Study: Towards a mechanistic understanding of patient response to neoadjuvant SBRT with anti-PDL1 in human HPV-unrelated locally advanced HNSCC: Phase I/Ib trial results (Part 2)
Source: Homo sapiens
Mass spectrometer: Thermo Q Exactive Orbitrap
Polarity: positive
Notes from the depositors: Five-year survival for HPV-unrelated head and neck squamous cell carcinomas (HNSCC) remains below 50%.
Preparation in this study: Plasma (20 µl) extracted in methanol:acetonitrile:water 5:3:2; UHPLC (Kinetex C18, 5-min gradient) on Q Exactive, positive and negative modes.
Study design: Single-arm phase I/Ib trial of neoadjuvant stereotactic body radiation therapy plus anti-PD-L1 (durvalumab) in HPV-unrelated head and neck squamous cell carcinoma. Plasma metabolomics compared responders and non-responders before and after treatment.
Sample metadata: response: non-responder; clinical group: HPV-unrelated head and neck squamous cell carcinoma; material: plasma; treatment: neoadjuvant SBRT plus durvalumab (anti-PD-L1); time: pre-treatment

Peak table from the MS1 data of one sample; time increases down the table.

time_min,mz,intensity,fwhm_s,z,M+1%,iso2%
0.05,207.985,2.0e4,3,-,-,-
0.07,237.020,1.9e4,3,-,-,-
0.08,297.860,2.2e4,4,-,-,-
0.08,344.014,2.2e4,15,-,-,-
0.08,236.956,2.0e4,4,-,-,-
0.08,142.960,1.9e4,4,-,-,-
0.08,180.950,1.9e4,3,-,-,-
0.08,250.941,1.8e4,2,-,-,-
0.08,189.997,1.8e4,4,-,-,-
0.08,129.054,1.6e4,5,-,-,-
0.09,138.480,2.0e4,7,-,-,-
0.09,179.990,1.5e4,5,-,-,-
0.09,227.200,2.3e4,6,-,-,-
0.09,135.117,2.2e4,15,-,-,-
0.09,138.980,2.1e4,8,-,-,-
0.09,101.017,2.0e4,3,-,-,-
0.10,122.096,2.6e4,26,-,-,-
0.10,91.028,2.0e4,5,-,-,-
0.11,76.076,1.7e4,2,-,-,-
0.11,100.112,1.5e4,4,-,-,-
0.12,99.014,6.0e4,4,-,-,-
0.12,332.977,2.4e4,5,-,-,-
0.12,119.014,2.2e4,2,-,-,-
0.12,96.515,2.0e4,9,-,-,-
0.12,159.965,2.0e4,4,-,-,-
0.12,188.997,2.0e4,5,-,-,-
0.12,200.996,1.9e4,4,-,-,-
0.12,153.937,1.7e4,3,-,-,-
0.12,135.925,1.7e4,5,-,-,-
0.12,631.803,2.2e4,6,-,-,-
0.12,129.053,2.1e4,4,-,-,-
0.12,91.050,1.9e4,19,-,-,-
0.12,172.169,1.7e4,2,-,-,-
0.12,153.998,1.6e4,2,-,-,-
0.12,193.999,1.5e4,3,-,-,-
0.13,135.080,1.8e4,4,-,-,-
0.13,102.508,1.8e4,3,-,-,-
0.14,306.891,2.2e4,2,-,-,-
0.14,200.991,1.9e4,2,-,-,-
0.14,89.107,1.8e4,7,-,-,-
